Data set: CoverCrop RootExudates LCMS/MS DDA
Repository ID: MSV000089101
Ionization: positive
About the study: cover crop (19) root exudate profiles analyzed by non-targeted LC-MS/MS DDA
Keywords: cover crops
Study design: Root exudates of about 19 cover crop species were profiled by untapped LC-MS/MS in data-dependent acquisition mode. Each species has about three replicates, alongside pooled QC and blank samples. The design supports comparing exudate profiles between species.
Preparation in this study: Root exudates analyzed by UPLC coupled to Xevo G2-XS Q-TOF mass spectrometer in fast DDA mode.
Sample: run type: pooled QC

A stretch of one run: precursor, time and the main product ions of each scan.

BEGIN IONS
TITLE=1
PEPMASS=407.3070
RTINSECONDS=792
109.1079 999
284.2971 829
123.1225 585
321.1658 317
401.9501 305
145.0984 292
165.1698 292
171.1494 292
239.1489 292
129.0726 268
195.1321 268
318.1411 268
87.0456 256
254.0513 256
END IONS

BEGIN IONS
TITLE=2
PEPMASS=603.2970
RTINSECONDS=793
361.2080 999
243.1710 743
504.3284 717
383.0062 615
516.3848 615
493.2318 589
280.2241 564
454.8542 538
486.0695 538
359.2506 512
97.0973 487
320.1545 487
399.1622 487
319.1328 461
END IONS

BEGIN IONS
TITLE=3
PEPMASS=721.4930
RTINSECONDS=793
284.1947 999
680.3908 999
702.7954 893
239.8100 872
552.1152 808
533.2223 766
489.2543 638
273.2591 574
293.1494 553
215.1665 510
494.2466 510
591.4501 510
345.1281 489
374.1390 489
END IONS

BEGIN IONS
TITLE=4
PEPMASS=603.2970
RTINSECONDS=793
449.3078 999
523.4377 660
433.4168 642
218.1211 606
389.2593 606
582.3939 571
266.1391 553
279.2605 482
485.9271 464
341.3480 446
524.3619 446
479.4079 410
194.1110 393
303.1597 374
END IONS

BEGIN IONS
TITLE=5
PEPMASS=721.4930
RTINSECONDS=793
390.2665 999
193.1358 915
629.9498 888
326.2024 860
686.5317 832
59.0498 749
685.4466 749
303.0820 666
637.3459 666
149.1354 638
675.4608 638
166.1198 610
520.3709 583
301.0717 555
END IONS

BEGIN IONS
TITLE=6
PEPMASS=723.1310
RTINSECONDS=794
723.1390 999
252.2112 88
425.3385 79
262.1843 60
175.1451 50
163.1573 48
678.4061 48
100.1094 43
291.2140 41
407.3114 41
305.2462 40
117.0907 38
166.1184 38
270.1969 36
END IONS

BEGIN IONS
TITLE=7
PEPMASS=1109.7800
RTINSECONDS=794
1109.7736 999
460.8756 116
652.9317 75
919.4478 50
1088.6931 45
480.9484 41
1025.7159 36
527.6498 34
1052.5696 31
1095.7205 31
END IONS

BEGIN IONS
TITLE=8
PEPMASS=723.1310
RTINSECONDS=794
723.1345 999
117.0917 413
233.1738 406
607.9612 237
175.1231 185
351.2245 185
335.2005 163
407.3053 158
393.2446 145
59.0510 127
709.4880 123
272.3310 114
118.0966 105
270.2120 105
END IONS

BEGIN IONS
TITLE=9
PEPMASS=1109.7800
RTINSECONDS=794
1109.7766 999
156.8956 51
461.3345 51
1039.6410 46
699.4581 42
747.3945 42
END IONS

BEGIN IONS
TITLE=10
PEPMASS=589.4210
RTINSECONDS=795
531.4743 999
472.4629 717
446.3064 448
227.2074 436
332.2279 423
519.3535 423
333.1491 397
543.4308 397
350.2266 371
549.2965 359
492.4024 346
284.1312 308
544.4276 308
578.3566 282
END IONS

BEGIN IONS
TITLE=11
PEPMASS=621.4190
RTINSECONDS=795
477.3374 999
534.9896 644
123.9502 466
237.1557 433
477.3168 322
212.1036 288
247.0616 288
227.1720 266
580.4009 244
591.4428 233
155.1425 222
211.0821 222
530.3242 222
584.5755 222
END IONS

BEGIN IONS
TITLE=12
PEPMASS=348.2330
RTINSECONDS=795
348.2278 999
330.3231 703
235.1421 316
332.2507 285
136.1158 204
167.0752 204
227.1027 194
239.1664 194
237.1635 183
247.1303 183
291.0791 183
306.3135 183
320.2231 183
END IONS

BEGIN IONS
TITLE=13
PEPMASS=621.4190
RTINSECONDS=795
211.0917 999
433.3427 716
478.3227 366
81.0721 342
343.2159 309
421.2624 309
211.1391 269
254.0134 269
421.2437 269
425.3647 269
532.3423 252
319.2620 244
594.3991 236
362.1229 220
END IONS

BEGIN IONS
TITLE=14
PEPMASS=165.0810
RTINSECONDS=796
124.0885 999
123.0790 129
109.0791 119
150.0124 91
105.0673 88
138.1131 74
150.0232 71
123.0848 69
83.0589 54
91.0483 51
107.0593 51
120.0766 51
149.1145 51
END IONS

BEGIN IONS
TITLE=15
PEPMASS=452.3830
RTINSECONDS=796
210.1495 999
128.0727 462
182.1565 320
111.0421 154
111.0496 94
211.1532 72
100.0818 56
183.1631 49
100.0738 45
100.1160 45
129.0567 44
83.0483 33
100.1098 25
211.1441 24
END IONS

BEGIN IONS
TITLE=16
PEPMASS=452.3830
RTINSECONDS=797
210.1494 999
128.0752 228
128.0676 220
182.1517 187
111.0457 120
182.1614 82
100.0814 69
100.0748 48
211.1486 47
211.1586 40
183.1640 36
110.0620 25
129.0692 24
END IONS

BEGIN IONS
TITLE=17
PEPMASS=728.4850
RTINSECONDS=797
728.4943 999
728.0066 17
728.5590 7
END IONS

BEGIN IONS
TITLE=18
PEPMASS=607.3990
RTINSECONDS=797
407.2412 999
408.2526 298
439.3763 246
345.1936 135
461.3647 133
277.2253 113
408.2356 110
435.2654 110
440.4050 110
369.8014 108
281.0469 102
200.0614 99
237.1152 99
352.3325 91
END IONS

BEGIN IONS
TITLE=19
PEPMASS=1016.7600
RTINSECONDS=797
227.2021 999
737.6225 143
878.9336 130
228.2043 101
999.7395 101
228.2126 100
447.3374 100
359.2973 90
758.4102 90
729.5198 83
944.6058 80
175.1357 67
403.3056 67
528.2191 67
END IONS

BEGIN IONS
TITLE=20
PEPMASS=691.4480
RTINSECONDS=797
607.4075 999
136.1279 922
422.2161 845
571.4047 845
655.4281 769
410.3127 692
193.1643 641
245.1535 615
557.1408 615
606.2678 615
624.4855 615
462.8087 538
249.1784 513
283.2511 513
END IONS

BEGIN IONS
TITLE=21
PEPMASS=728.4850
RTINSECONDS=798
728.4942 999
616.1651 6
525.6080 5
END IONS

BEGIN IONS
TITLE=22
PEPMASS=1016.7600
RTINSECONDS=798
227.1994 999
228.1931 107
403.3174 107
271.2107 81
634.8458 78
746.9682 71
1000.7337 68
1007.5931 68
223.0149 65
291.2095 65
694.4510 65
999.7223 65
624.2887 61
728.4947 61
END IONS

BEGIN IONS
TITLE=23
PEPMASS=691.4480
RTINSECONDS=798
277.1982 999
354.3524 853
157.1228 687
203.1050 687
362.1685 500
664.4259 500
347.1124 479
219.1444 458
306.0111 458
101.0582 437
202.1233 416
261.1801 416
315.8378 416
343.1830 416
END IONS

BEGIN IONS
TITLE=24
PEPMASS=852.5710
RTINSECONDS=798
852.5787 999
229.1450 58
824.5759 45
468.3224 33
563.4351 31
281.0423 29
107.0825 26
389.1957 26
822.0482 24
445.1290 23
835.4964 23
835.4380 21
208.0271 20
210.1905 18
END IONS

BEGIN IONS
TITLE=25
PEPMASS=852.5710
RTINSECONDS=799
852.5770 999
297.0736 32
242.2562 25
816.5740 25
850.4652 25
449.1099 22
772.6273 20
564.3444 19
631.4312 18
372.0968 17
434.3289 17
518.3155 17
692.3282 17
212.0671 17
END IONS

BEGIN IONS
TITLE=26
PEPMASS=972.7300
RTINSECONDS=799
972.7219 999
227.2026 266
228.2096 15
956.6920 12
955.7114 11
243.1610 9
355.1437 8
696.3897 8
831.7620 8
228.1904 7
411.7506 6
737.4574 6
623.4440 6
359.2778 5
END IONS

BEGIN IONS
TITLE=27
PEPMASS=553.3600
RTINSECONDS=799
126.1001 999
279.2808 282
252.9961 248
333.0466 201
134.8846 194
327.2120 194
327.1764 181
281.2958 174
95.0802 168
103.0407 168
147.1147 161
156.0996 161
513.3830 161
536.4656 147
END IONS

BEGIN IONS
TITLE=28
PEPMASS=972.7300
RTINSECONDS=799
972.7221 999
227.2012 218
228.2114 19
359.2790 13
745.6614 8
949.0915 6
696.4405 6
613.3635 6
678.5363 6
END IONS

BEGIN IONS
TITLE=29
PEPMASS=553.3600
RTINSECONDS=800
169.0487 999
111.1231 760
535.5182 760
179.1407 671
280.2633 507
238.1240 492
325.3176 402
297.2913 388
454.3280 388
282.2802 373
430.7628 373
380.2393 358
448.9559 358
513.3944 358
END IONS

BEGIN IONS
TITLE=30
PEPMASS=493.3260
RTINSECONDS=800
327.2534 999
349.2367 115
99.1223 66
124.0474 49
346.0343 49
328.2485 47
328.2697 31
END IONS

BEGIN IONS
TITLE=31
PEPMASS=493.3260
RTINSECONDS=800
327.2532 999
328.2537 197
349.2379 93
350.2361 56
327.2775 42
57.0743 39
99.1158 28
127.1106 26
453.3329 20
END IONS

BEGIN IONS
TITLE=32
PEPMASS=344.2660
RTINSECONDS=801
314.2508 999
272.2115 880
340.3111 630
107.0852 547
315.2008 333
217.1062 309
301.1546 309
123.0444 297
273.2064 297
289.0175 297
78.9865 285
302.1248 285
273.1476 273
147.0443 262
END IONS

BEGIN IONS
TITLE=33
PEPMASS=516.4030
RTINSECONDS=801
358.2036 999
273.1853 954
212.2096 772
318.2562 772
157.0764 681
471.3264 681
259.1287 658
107.0908 636
105.0059 522
387.1185 454
471.3049 454
481.3641 431
512.4885 431
253.1228 409
END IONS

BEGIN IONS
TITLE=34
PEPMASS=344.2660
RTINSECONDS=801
273.2065 999
265.2794 668
328.2636 632
273.2212 597
287.1549 513
274.1643 454
300.2362 430
301.1439 334
265.8646 310
301.1726 310
207.1143 287
262.1602 287
203.0567 274
260.1456 274
END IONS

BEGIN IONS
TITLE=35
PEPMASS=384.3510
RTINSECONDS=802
367.3251 999
175.1087 767
100.0719 535
123.0379 500
236.1039 482
256.8834 482
366.3329 482
111.1210 448
211.0541 446
272.1543 446
311.2720 428
262.1084 410
266.1108 392
299.2283 392
END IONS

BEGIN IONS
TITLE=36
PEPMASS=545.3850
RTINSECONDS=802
423.8887 999
502.1860 877
420.2326 787
335.3041 757
145.0995 726
180.1320 726
483.3662 726
540.3298 726
139.1082 696
313.8537 666
501.3795 666
431.4111 636
136.1138 605
216.7571 605
END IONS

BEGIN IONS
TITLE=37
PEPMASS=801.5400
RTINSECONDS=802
801.5451 999
118.0977 30
311.3121 20
437.2050 19
385.2527 16
402.3120 16
590.1630 15
615.3467 13
743.0598 13
785.5312 13
604.6251 13
292.1818 12
285.2732 11
333.0896 11
END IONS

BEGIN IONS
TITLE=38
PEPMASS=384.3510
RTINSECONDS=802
95.0838 999
97.1025 640
354.2968 503
136.0511 473
69.0722 442
253.1194 442
209.0804 381
260.2379 381
137.0586 366
95.0898 351
137.0926 351
150.9868 351
220.1831 335
221.1037 320
END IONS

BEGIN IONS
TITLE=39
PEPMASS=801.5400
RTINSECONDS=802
801.5452 999
633.1663 24
383.2050 20
536.4075 18
155.1035 17
234.2058 16
509.3769 16
119.1026 15
573.5616 15
507.3515 14
123.1130 13
549.3824 13
607.2798 13
784.5927 13
END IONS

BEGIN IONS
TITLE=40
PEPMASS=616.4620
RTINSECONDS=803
327.2545 999
328.2613 176
129.0539 124
616.4536 70
328.2476 66
201.1104 57
END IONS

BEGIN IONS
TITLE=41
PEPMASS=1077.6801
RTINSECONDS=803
830.5851 999
915.5568 856
175.1378 821
1061.7612 821
331.2846 785
1060.8516 714
173.1426 678
872.6085 678
780.0500 642
END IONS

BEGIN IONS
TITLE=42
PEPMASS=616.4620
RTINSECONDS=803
327.2533 999
328.2555 256
129.0585 55
616.4655 37
187.1544 34
289.1038 27
454.3737 24
135.0943 21
186.9035 21
327.2172 20
377.1584 20
589.4644 20
END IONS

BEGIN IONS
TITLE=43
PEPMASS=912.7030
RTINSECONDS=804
912.6946 999
227.1999 79
894.0056 45
476.0035 44
739.5704 41
341.2853 39
665.5347 34
264.1840 33
227.2058 31
454.3280 29
112.8649 28
228.1951 28
854.5293 28
300.1984 26
END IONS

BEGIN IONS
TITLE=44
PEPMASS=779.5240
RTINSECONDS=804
779.5312 999
760.5438 51
234.9339 37
491.3647 37
483.3902 26
762.5414 21
173.1168 21
698.9294 21
198.9692 20
435.2947 20
708.6073 20
281.1036 19
493.2382 17
504.3721 17
END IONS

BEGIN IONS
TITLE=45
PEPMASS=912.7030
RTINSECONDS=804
912.6995 999
227.1955 128
227.2054 68
677.1046 46
871.9539 30
461.1797 29
359.1865 26
861.1292 26
604.9209 25
195.1272 23
648.6397 23
175.1315 22
642.3611 22
219.1563 21
END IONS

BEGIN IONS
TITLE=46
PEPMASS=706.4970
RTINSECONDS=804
275.1883 999
255.2318 794
510.9766 666
135.1174 641
597.3249 641
304.1988 615
411.2221 615
662.4302 615
183.0669 589
195.1496 589
223.0256 538
452.2966 538
59.0521 512
119.0836 512
END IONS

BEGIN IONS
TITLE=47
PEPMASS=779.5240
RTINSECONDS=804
779.5311 999
665.4269 42
744.5641 42
401.1969 36
131.0694 31
563.5129 26
442.3621 25
529.3392 24
73.0308 22
236.1543 22
620.8344 22
750.4772 21
459.4624 20
612.1180 20
END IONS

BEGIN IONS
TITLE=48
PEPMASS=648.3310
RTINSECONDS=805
603.4513 999
361.3817 765
195.0620 574
370.3241 531
583.6092 531
247.1331 510
312.1401 510
319.1935 489
367.2433 489
606.1870 489
443.2963 425
358.1774 404
455.1135 404
613.4169 404
END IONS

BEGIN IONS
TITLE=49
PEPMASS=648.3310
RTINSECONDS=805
341.2924 999
546.1658 828
185.1095 418
109.0664 376
509.2539 239
163.0695 230
100.1156 222
291.2246 222
461.3422 213
467.3349 205
164.1174 196
550.4420 188
205.0040 179
477.3560 171
END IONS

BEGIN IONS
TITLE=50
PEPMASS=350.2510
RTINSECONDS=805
263.1582 999
247.1363 952
147.1308 604
205.0835 557
225.1593 557
171.1205 534
308.2239 534
175.1131 511
249.1177 511
291.1873 488
295.1013 488
223.1273 465
234.1112 465
278.1709 465
END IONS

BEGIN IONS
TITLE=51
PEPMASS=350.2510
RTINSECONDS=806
235.1440 999
311.0832 464
304.2547 428
335.1774 428
93.0315 416
266.1720 369
235.1329 357
307.1245 321
333.0090 309
249.1519 297
316.3201 297
133.1065 285
314.0557 273
279.1078 262
END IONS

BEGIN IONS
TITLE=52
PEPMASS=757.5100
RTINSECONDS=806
757.5182 999
558.3106 43
678.5209 32
672.2901 31
281.0475 22
685.1952 17
281.0619 14
507.4873 14
607.0009 14
697.6177 14
443.2926 13
530.2541 13
311.2161 12
315.3008 12
END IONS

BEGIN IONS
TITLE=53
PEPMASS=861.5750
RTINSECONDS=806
861.5686 999
721.5047 27
465.3267 25
446.2390 18
441.2902 17
266.0409 15
843.4014 15
834.4561 15
328.2295 14
431.3227 13
291.2287 12
612.4259 12
561.4454 11
287.1935 11
END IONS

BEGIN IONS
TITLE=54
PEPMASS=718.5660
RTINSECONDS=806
538.5194 999
556.5303 614
539.5193 280
539.5430 224
557.5420 190
621.4068 81
540.5356 71
475.2742 68
215.1728 65
441.3037 65
520.5202 65
591.4316 65
463.4419 53
372.2712 51
END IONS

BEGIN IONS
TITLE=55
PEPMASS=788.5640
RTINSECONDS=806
788.5703 999
298.2560 62
101.0638 50
117.0861 44
652.5676 38
182.1840 35
589.7398 34
365.2507 32
368.1735 30
370.2454 26
483.6897 23
185.0808 22
459.2539 22
257.1914 21
END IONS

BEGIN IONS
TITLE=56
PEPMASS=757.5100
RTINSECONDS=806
757.5120 999
633.4777 50
506.3509 28
74.1028 22
430.2680 21
175.1366 19
355.0851 18
599.3959 18
741.4161 15
740.3395 14
408.3122 13
503.3136 13
657.2058 13
719.5687 12
END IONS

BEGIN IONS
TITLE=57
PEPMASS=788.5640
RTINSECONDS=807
788.5549 999
350.2255 65
489.2446 65
413.4871 57
233.1715 53
443.3200 51
277.1923 49
497.2810 46
291.2234 43
742.5575 41
743.4706 40
168.1422 38
603.3821 38
59.0265 35
END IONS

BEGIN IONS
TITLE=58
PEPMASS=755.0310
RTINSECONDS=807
117.0882 999
117.0972 993
186.1237 718
215.1452 648
755.0269 550
157.1020 383
737.5093 341
487.3305 305
450.3146 281
490.3288 281
175.1339 241
298.2860 227
175.1228 215
605.4788 215
END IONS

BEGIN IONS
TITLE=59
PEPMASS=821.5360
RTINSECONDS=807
821.5410 999
227.1974 21
404.2702 18
133.0922 12
269.1974 7
354.3057 7
559.6323 7
705.0679 6
108.0812 6
369.2399 6
575.9260 6
291.2163 5
350.3103 5
772.4623 5
END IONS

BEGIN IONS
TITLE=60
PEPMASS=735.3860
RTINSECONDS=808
735.3941 999
146.1163 13
279.1024 12
233.2384 11
453.3069 10
133.0841 9
457.3602 9
578.6810 8
516.4515 7
572.3826 7
85.1004 7
136.0580 6
260.1224 6
491.3134 6
END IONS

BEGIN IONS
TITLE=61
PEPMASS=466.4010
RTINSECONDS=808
210.1514 999
128.0719 229
182.1545 152
211.1597 141
100.0763 126
128.0655 106
111.0485 73
100.1090 72
239.1458 70
425.3310 57
284.3309 55
142.0859 48
111.0424 42
133.0898 35
END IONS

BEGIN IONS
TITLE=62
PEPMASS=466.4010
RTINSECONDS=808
210.1481 999
182.1532 341
210.1592 275
128.0703 224
128.0781 144
111.0452 124
129.0701 57
82.0688 56
425.3301 54
100.0763 51
211.1489 46
183.1653 44
110.0571 38
422.2336 38
END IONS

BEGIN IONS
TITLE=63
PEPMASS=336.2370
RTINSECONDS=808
245.2369 999
250.1604 954
321.2412 954
238.1545 886
192.1059 795
236.1402 636
195.1078 590
279.2058 568
223.1465 522
293.2061 500
149.0987 477
182.1002 477
55.0569 454
124.0758 454
END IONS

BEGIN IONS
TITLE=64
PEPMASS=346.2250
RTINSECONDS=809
303.2136 999
277.2842 877
93.0730 636
276.1350 545
137.0367 393
285.1538 378
262.1591 348
274.1629 348
248.2382 333
145.0921 318
247.1356 318
122.0591 303
177.0587 303
177.1222 303
END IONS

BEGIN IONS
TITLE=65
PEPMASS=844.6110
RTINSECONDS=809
844.6099 999
327.2578 96
655.3942 82
527.3546 75
574.2282 67
698.5215 66
369.1877 48
804.5073 46
528.3622 43
221.0822 41
494.2232 41
603.4883 37
736.7717 37
203.1033 35
END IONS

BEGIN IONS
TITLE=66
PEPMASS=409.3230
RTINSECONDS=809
328.2692 999
168.1017 666
135.1162 545
219.2148 500
123.1226 393
119.0887 378
190.0738 378
327.2405 378
121.0970 363
125.1333 363
275.2684 363
333.3553 363
368.3216 363
241.1640 348
END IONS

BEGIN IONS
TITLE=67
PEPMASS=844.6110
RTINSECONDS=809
844.6145 999
327.2525 194
527.3683 161
527.3477 91
527.4423 79
810.0971 77
401.2253 70
529.2648 68
365.1859 58
545.3868 58
655.4091 53
417.3132 49
125.1317 47
340.1389 47
END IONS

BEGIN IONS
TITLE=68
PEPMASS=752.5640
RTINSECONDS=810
227.2021 999
228.2079 92
175.1366 36
291.2240 27
407.3068 27
117.0930 24
END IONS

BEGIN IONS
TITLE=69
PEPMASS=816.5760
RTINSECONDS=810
327.2536 999
527.3562 627
327.2688 200
401.2134 111
528.3530 102
655.4237 98
328.2637 92
528.3713 88
799.5667 85
111.0474 48
656.4009 40
780.6459 36
113.1033 35
329.1729 35
END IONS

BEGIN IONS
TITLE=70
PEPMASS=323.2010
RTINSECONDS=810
282.0580 999
163.1122 447
266.0184 415
253.0971 268
91.0538 255
98.9811 242
282.2269 242
179.0800 191
195.1104 166
225.0760 160
251.1673 160
283.0456 153
211.1057 151
134.0942 140
END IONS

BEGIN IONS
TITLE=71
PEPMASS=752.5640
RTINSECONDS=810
227.2009 999
228.2107 59
117.0911 47
175.1336 47
228.1983 26
233.1763 21
END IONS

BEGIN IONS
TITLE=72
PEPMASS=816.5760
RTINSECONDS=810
527.3594 999
327.2513 844
327.2638 454
528.3582 185
201.1121 66
401.2101 58
383.2160 57
401.2234 56
655.4117 51
475.4041 50
656.4171 45
175.1364 43
592.5008 40
637.4208 36
END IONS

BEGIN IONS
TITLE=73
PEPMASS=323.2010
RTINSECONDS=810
280.2162 999
98.9892 756
240.1728 621
172.1109 378
196.2172 351
238.1628 324
295.1298 324
200.1487 310
208.0356 297
147.1126 243
149.0962 243
214.1509 243
219.1378 243
279.0880 243
END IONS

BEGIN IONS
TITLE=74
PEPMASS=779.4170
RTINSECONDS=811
779.4201 999
227.2056 36
252.2025 21
718.4540 13
227.1948 11
227.1358 10
333.2312 10
575.4254 9
463.2462 9
117.0922 8
733.4868 8
103.0403 8
229.2072 8
336.2818 7
END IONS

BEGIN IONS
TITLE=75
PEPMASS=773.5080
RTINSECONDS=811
773.5154 999
407.2998 34
292.2435 22
674.2666 21
600.4466 20
233.1812 18
263.1856 18
108.0871 16
186.1434 16
602.3699 16
532.4581 15
442.5155 13
693.4746 13
195.1487 12
END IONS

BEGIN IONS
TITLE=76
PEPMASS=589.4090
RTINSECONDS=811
250.1778 999
548.4653 918
553.4646 810
565.9330 621
137.0350 567
259.2080 567
309.3311 567
207.9887 540
517.2804 540
579.2633 540
251.1671 486
292.1971 486
535.4716 486
549.3470 486
END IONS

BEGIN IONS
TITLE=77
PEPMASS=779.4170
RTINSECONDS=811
779.4185 999
322.2020 23
228.1976 18
227.2092 16
739.0299 13
157.1310 12
137.0953 11
259.0457 10
644.5510 9
690.6000 8
175.1395 8
355.0844 7
467.7906 7
583.5306 7
END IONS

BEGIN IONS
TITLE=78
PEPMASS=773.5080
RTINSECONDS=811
773.5181 999
328.7565 37
472.3083 36
563.2980 31
444.3795 23
580.4284 20
489.3039 19
454.2997 17
757.3645 17
462.2757 16
357.2542 16
579.3900 16
700.0421 16
386.7863 15
END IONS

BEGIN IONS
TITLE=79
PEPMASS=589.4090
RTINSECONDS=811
281.2621 999
515.3835 783
527.4210 542
295.2007 445
554.2648 433
178.1238 397
147.1194 385
123.1187 361
435.2477 337
381.7342 301
553.4969 301
566.3615 277
177.0864 253
251.1801 253
END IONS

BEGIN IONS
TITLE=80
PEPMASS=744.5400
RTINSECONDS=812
545.3078 999
292.7201 807
404.2393 657
117.0898 643
176.1425 616
195.0043 616
685.5815 561
291.2103 547
109.1025 479
383.2556 438
389.2459 369
331.2523 356
425.3005 356
490.1565 342
END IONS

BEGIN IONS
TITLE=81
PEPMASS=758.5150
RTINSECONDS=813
758.5214 999
633.4584 64
634.4627 15
679.5151 11
302.2067 8
692.7998 8
553.4326 7
591.3786 7
678.4958 7
518.8494 6
137.1081 5
449.2205 5
END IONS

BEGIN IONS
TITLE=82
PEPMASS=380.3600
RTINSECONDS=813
298.3105 999
299.3111 114
299.3248 105
END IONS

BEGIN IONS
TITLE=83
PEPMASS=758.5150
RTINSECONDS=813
758.5220 999
633.4546 84
634.4615 25
215.1707 13
679.4953 12
678.4667 11
671.2823 11
620.3529 11
121.1063 8
396.1902 8
369.1994 8
475.1443 7
608.2523 7
695.5429 7
END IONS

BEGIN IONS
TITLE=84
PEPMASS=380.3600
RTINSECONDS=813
298.3107 999
299.3155 161
298.3311 48
299.3280 34
END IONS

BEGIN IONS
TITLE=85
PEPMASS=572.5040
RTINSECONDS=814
554.5143 999
282.2795 807
264.2668 225
555.5146 215
555.5369 193
300.2979 160
536.4958 134
272.2561 118
537.5068 113
300.2859 95
536.5137 74
265.2600 72
265.2712 48
283.2825 38
END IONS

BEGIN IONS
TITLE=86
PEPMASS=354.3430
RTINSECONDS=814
239.1004 999
256.2655 578
150.0885 385
241.1846 337
123.0360 325
286.1675 325
296.1376 313
206.1218 301
242.1113 289
95.0815 265
111.1185 265
187.1484 265
215.1482 265
116.1484 253
END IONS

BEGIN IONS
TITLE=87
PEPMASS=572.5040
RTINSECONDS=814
554.5111 999
282.2794 840
264.2702 284
300.2904 248
555.5162 221
536.5000 208
555.5338 150
283.2810 145
265.2535 100
518.4995 90
264.2582 84
272.2690 70
265.2746 60
273.2686 55
END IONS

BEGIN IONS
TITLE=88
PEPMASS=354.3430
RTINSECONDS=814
354.3423 999
192.1042 269
310.0765 233
306.2116 203
107.0935 191
145.9585 173
109.0696 167
299.1669 150
256.2637 138
228.2366 126
234.1890 126
242.0926 126
326.1939 120
103.0797 114
END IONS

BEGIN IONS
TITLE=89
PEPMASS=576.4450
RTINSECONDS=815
105.0004 999
345.2131 472
273.1956 178
531.4067 131
291.2009 129
111.1152 111
73.0315 90
531.4282 81
422.2589 60
123.0127 59
97.1009 55
242.2197 55
123.0068 53
77.0102 47
END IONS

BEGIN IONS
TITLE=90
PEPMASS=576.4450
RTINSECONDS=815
105.0022 999
345.2089 293
531.4097 117
291.1994 107
123.0128 96
97.1021 85
85.1048 63
111.1164 54
273.1905 50
532.4119 45
531.4291 41
173.1565 28
113.1330 27
127.1488 27
END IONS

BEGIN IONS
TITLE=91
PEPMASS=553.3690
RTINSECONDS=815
313.1808 999
314.1844 130
263.1981 30
END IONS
